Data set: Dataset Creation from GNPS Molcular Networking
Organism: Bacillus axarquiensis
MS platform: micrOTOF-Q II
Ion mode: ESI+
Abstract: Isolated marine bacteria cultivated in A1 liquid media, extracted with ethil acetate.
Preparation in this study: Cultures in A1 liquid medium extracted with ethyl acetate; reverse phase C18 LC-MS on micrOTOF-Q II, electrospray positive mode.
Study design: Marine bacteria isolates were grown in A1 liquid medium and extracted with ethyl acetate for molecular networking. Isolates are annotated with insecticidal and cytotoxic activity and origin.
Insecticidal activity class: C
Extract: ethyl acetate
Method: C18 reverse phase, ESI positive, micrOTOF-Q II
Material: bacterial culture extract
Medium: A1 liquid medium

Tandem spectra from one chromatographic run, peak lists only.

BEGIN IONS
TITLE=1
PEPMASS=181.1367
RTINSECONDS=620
89.939 4
92.044 11
94.063 12
95.055 100
95.994 13
97.031 14
98.053 20
106.079 11
109.075 57
111.103 16
115.058 9
118.045 12
120.001 5
120.074 9
121.095 10
122.078 10
123.000 12
125.071 16
138.070 2
139.084 68
139.997 1
157.971 3
END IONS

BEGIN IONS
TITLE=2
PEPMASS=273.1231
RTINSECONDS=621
92.051 45
102.042 87
105.058 54
106.061 43
107.053 51
109.051 47
110.071 62
113.044 47
122.012 52
123.104 40
125.062 36
127.040 59
128.054 46
131.985 47
136.055 58
137.070 43
142.059 45
155.048 37
159.093 39
160.107 46
206.085 39
253.093 53
253.756 35
253.918 35
254.092 47
256.042 40
271.098 100
271.181 52
END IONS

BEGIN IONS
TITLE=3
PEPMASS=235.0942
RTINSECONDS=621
89.037 12
91.053 18
96.087 12
97.008 12
102.037 12
103.045 20
104.054 13
105.074 10
107.057 12
113.065 14
114.036 14
115.055 57
119.071 10
120.069 12
129.061 15
132.075 10
134.066 12
135.093 20
140.051 100
141.064 22
164.038 10
167.067 10
168.069 19
169.082 12
183.049 12
205.087 14
206.102 13
207.004 13
END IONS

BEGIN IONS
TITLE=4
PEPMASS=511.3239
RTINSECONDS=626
133.123 42
137.072 49
234.129 44
249.149 43
263.166 40
265.157 52
268.128 40
271.115 71
294.106 42
299.123 53
300.128 44
309.190 58
319.141 43
327.224 71
353.154 51
390.150 61
395.142 52
419.133 41
450.192 66
463.161 61
466.218 47
473.148 73
474.190 45
476.161 42
479.151 41
495.177 61
507.284 43
509.225 100
END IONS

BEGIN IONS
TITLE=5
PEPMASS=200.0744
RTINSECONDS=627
94.994 5
95.057 48
96.943 13
101.971 3
102.042 13
103.055 27
104.058 15
111.074 11
115.046 36
116.039 13
117.046 9
123.052 100
124.075 14
126.040 13
127.056 10
128.061 45
129.066 11
143.077 14
END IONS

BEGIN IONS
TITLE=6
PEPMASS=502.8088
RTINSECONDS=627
108.045 22
110.033 22
115.047 40
120.074 26
260.070 25
264.087 21
265.074 23
273.110 26
297.029 21
307.102 23
313.029 21
318.136 24
324.114 41
329.149 29
345.092 27
348.129 23
351.018 23
355.957 23
382.122 33
393.848 24
396.087 23
408.108 22
409.086 23
451.214 21
482.269 26
486.207 36
487.141 40
501.214 100
END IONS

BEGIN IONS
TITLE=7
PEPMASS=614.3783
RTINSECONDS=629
99.046 46
101.061 43
107.046 45
133.120 50
283.162 51
299.130 66
302.684 76
303.174 45
310.128 45
319.083 49
327.193 100
335.209 42
341.140 43
345.107 43
352.173 42
381.236 42
386.147 62
407.151 46
411.213 43
415.244 73
427.252 68
438.181 43
479.238 58
484.164 48
487.094 50
526.258 44
608.382 72
612.260 93
END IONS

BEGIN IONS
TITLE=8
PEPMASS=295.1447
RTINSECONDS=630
102.044 3
106.082 2
113.041 2
117.051 5
118.061 2
119.052 3
121.054 2
123.101 2
128.047 2
133.130 2
135.070 3
136.094 2
142.100 2
145.054 2
146.059 2
154.059 2
168.073 2
194.080 2
207.087 2
260.112 3
265.196 3
269.118 3
276.153 3
277.063 2
277.168 2
279.119 2
293.095 15
295.143 100
END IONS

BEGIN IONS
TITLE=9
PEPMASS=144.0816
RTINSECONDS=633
112.021 70
112.137 16
113.027 100
116.042 46
126.034 25
138.077 4
END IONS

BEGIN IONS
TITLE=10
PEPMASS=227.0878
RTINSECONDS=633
93.050 2
102.032 2
103.052 2
104.046 8
105.065 2
106.064 2
107.083 2
110.062 2
113.036 19
114.034 8
115.046 3
116.062 2
118.062 2
120.065 2
121.042 2
125.058 2
128.063 3
132.044 4
140.049 100
141.055 9
146.053 2
152.062 9
158.058 2
166.051 4
167.060 10
185.074 6
193.127 2
225.101 2
END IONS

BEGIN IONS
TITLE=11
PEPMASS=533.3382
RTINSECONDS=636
110.985 25
112.076 25
123.086 35
136.064 24
253.077 27
262.107 22
285.152 29
286.121 27
292.993 24
298.160 25
299.152 53
309.185 40
316.166 100
317.139 33
318.110 23
324.078 22
325.134 43
333.139 27
360.164 22
360.664 22
371.111 26
376.258 29
479.828 24
480.299 24
499.185 25
514.220 48
516.232 29
531.197 89
END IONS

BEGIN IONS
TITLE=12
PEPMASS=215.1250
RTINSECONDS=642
91.052 12
94.060 16
100.071 7
103.054 18
104.047 5
105.041 17
106.053 13
107.051 100
108.059 22
110.055 6
115.058 35
116.050 17
120.065 9
121.075 59
122.091 17
127.052 11
129.055 16
130.070 5
131.052 14
139.086 24
141.082 7
145.066 16
156.074 9
157.078 5
158.081 5
169.063 6
184.071 10
203.089 6
END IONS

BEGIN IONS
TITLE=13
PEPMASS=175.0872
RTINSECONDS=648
91.045 20
92.026 74
102.030 28
103.052 47
104.052 100
105.044 24
106.058 35
107.059 15
108.039 22
112.060 23
113.041 13
115.037 21
116.041 30
117.049 29
118.060 32
120.037 17
122.059 30
131.063 66
132.070 28
134.043 30
134.117 12
135.047 27
142.048 20
145.074 79
147.098 48
159.082 33
160.067 15
175.089 70
END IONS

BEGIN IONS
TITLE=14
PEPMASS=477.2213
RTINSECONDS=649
91.048 1
95.071 1
96.072 2
100.077 1
103.050 4
107.045 2
108.073 1
120.079 1
122.055 1
124.075 2
128.058 1
131.048 1
133.058 2
135.042 1
136.078 1
138.094 1
164.073 1
373.192 1
374.156 1
401.202 1
420.210 1
457.161 1
459.215 33
460.221 12
461.219 2
462.238 1
475.244 2
477.222 100
END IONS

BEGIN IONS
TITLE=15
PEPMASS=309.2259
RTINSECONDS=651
91.045 38
94.059 29
96.054 26
104.041 23
105.073 62
107.066 34
109.054 28
115.028 28
120.044 31
121.068 62
125.091 100
130.068 32
144.086 42
149.104 23
168.071 25
262.190 24
265.118 27
269.147 23
277.136 24
278.129 38
283.187 27
290.213 45
291.176 39
291.312 26
292.136 47
293.197 37
306.097 52
307.111 57
END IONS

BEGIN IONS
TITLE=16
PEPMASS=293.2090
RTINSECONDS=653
91.045 15
92.055 14
95.040 14
96.072 13
103.050 28
105.072 73
106.106 18
109.991 13
117.979 17
118.067 26
120.041 100
121.037 16
122.106 13
123.069 14
131.058 16
132.044 16
134.099 15
135.089 16
141.065 14
146.093 15
147.077 13
149.092 13
169.072 15
274.136 16
275.207 23
276.133 35
278.131 13
291.175 48
END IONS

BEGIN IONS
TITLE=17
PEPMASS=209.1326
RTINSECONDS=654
92.055 11
94.057 17
103.053 11
105.046 6
107.055 14
108.045 100
109.069 27
110.053 7
114.089 22
115.050 29
119.045 5
120.070 17
121.073 44
122.085 15
126.132 5
129.067 8
133.105 9
135.087 18
137.091 9
140.046 6
146.009 5
149.116 23
154.067 14
161.099 8
164.120 7
166.066 8
176.134 5
177.110 14
END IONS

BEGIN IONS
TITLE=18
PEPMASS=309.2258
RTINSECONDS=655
93.065 19
96.073 58
99.079 25
103.050 31
105.068 52
107.080 24
109.020 26
113.057 19
114.998 22
116.054 26
117.059 20
120.073 20
121.083 21
130.059 21
150.053 21
263.127 23
264.113 18
265.143 26
266.124 24
273.143 23
275.196 61
278.159 28
280.138 19
290.215 100
291.157 31
292.123 29
293.080 26
293.186 17
END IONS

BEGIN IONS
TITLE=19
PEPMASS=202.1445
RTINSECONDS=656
93.060 29
95.007 34
96.066 28
97.055 24
97.988 12
98.093 33
103.052 29
105.043 61
112.020 35
115.050 52
117.061 38
119.049 29
120.038 32
121.025 23
122.057 14
123.052 23
126.036 18
129.037 33
132.001 18
132.097 100
134.906 26
156.086 29
185.097 31
END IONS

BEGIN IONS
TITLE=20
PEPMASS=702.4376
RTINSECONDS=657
101.058 10
272.110 7
283.081 16
283.181 8
309.187 17
339.220 7
342.123 13
344.125 7
348.163 7
355.172 9
364.096 8
367.190 11
369.226 11
370.139 9
377.176 9
384.216 8
390.078 10
412.311 12
414.335 100
415.332 25
416.326 11
419.179 8
430.311 8
434.136 11
446.161 9
498.188 7
516.180 11
568.129 8
END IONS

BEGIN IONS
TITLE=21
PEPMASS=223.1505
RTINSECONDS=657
91.053 83
94.050 60
97.998 38
98.090 43
103.045 45
106.063 84
108.067 46
110.057 40
111.058 60
112.072 48
117.061 44
118.062 86
119.073 94
120.077 37
121.071 100
122.075 40
123.058 33
132.061 37
135.089 93
137.100 42
138.058 45
139.080 43
146.068 31
151.089 54
152.104 40
160.097 44
195.146 85
206.069 38
END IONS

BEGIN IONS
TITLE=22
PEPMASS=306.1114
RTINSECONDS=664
92.053 2
105.037 4
107.056 5
117.058 2
121.077 5
123.094 2
130.063 4
135.087 2
149.109 4
171.052 2
220.002 2
246.079 2
254.065 2
261.136 2
268.155 3
274.087 19
275.084 2
276.099 2
276.155 2
278.100 2
287.135 4
288.152 2
289.169 3
290.101 3
290.213 3
291.195 2
304.166 5
306.114 100
END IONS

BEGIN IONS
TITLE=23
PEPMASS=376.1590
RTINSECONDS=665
105.060 32
107.091 26
111.045 27
115.057 24
120.079 30
122.065 26
130.058 48
272.180 25
275.087 31
278.112 47
287.104 52
288.127 26
299.120 28
305.186 25
307.193 28
312.058 26
317.141 36
328.167 25
329.168 37
331.167 50
333.127 35
343.156 24
344.154 34
356.254 29
358.141 49
359.182 48
360.183 35
374.214 100
END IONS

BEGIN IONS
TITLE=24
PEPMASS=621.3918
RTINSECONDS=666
95.093 40
111.054 44
130.071 44
133.080 79
269.093 41
271.104 40
288.090 65
294.100 41
303.094 100
314.100 44
327.139 50
340.172 42
356.172 68
365.139 46
367.096 43
367.203 68
371.144 52
382.107 44
384.212 48
403.225 40
439.235 48
478.233 41
525.300 44
572.272 65
602.268 48
618.218 75
619.222 60
619.378 70
END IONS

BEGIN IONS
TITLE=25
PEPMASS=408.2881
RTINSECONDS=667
105.066 2
106.071 1
107.075 1
119.084 1
120.079 13
121.085 2
122.096 1
130.064 1
131.083 1
133.100 1
134.094 2
145.102 1
157.099 1
162.092 1
406.211 1
408.289 100
END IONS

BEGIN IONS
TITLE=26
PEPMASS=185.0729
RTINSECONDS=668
89.033 7
97.067 6
102.050 6
103.053 53
104.042 10
107.038 4
112.014 4
113.038 100
113.912 5
114.035 53
115.047 31
116.068 10
119.039 5
126.034 15
128.045 5
130.062 28
131.096 5
138.052 4
140.047 46
141.059 9
142.049 5
144.041 8
157.062 9
161.040 5
166.096 5
167.052 8
169.045 5
185.072 15
END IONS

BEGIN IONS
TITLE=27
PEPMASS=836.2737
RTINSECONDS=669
131.064 12
159.076 14
264.092 28
268.133 15
284.064 12
286.061 14
295.084 12
314.152 12
344.107 15
348.145 32
383.170 13
414.177 12
430.164 16
442.101 16
477.232 29
487.193 12
495.231 85
524.205 15
562.401 12
576.152 12
641.207 13
643.202 16
645.255 15
652.713 12
659.190 12
700.292 13
821.281 12
836.277 100
END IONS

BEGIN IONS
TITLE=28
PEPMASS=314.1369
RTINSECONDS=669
89.026 13
91.047 17
102.044 6
103.051 82
104.051 18
106.045 7
111.076 8
117.030 100
118.035 13
121.063 84
129.048 5
131.085 6
132.042 5
134.036 11
139.110 5
145.030 12
154.031 5
177.054 10
178.053 6
267.111 5
284.098 10
285.151 5
286.100 5
295.104 14
296.140 6
297.070 7
298.108 12
299.152 5
END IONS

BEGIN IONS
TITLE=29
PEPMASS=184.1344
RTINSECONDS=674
91.054 28
97.953 9
102.041 36
103.059 44
112.113 39
113.036 100
114.033 26
115.047 60
115.149 5
119.045 10
123.938 9
128.060 36
140.051 25
167.056 19
END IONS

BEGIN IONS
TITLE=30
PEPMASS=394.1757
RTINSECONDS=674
95.052 6
105.063 9
111.050 8
121.066 5
130.066 6
157.078 5
181.089 4
261.142 5
275.143 8
276.100 5
281.081 5
282.124 100
283.127 27
286.085 5
289.191 4
294.128 33
295.132 5
297.151 7
329.114 5
338.131 4
350.166 6
351.125 5
375.205 8
376.169 42
377.177 21
377.315 5
392.165 7
392.246 9
END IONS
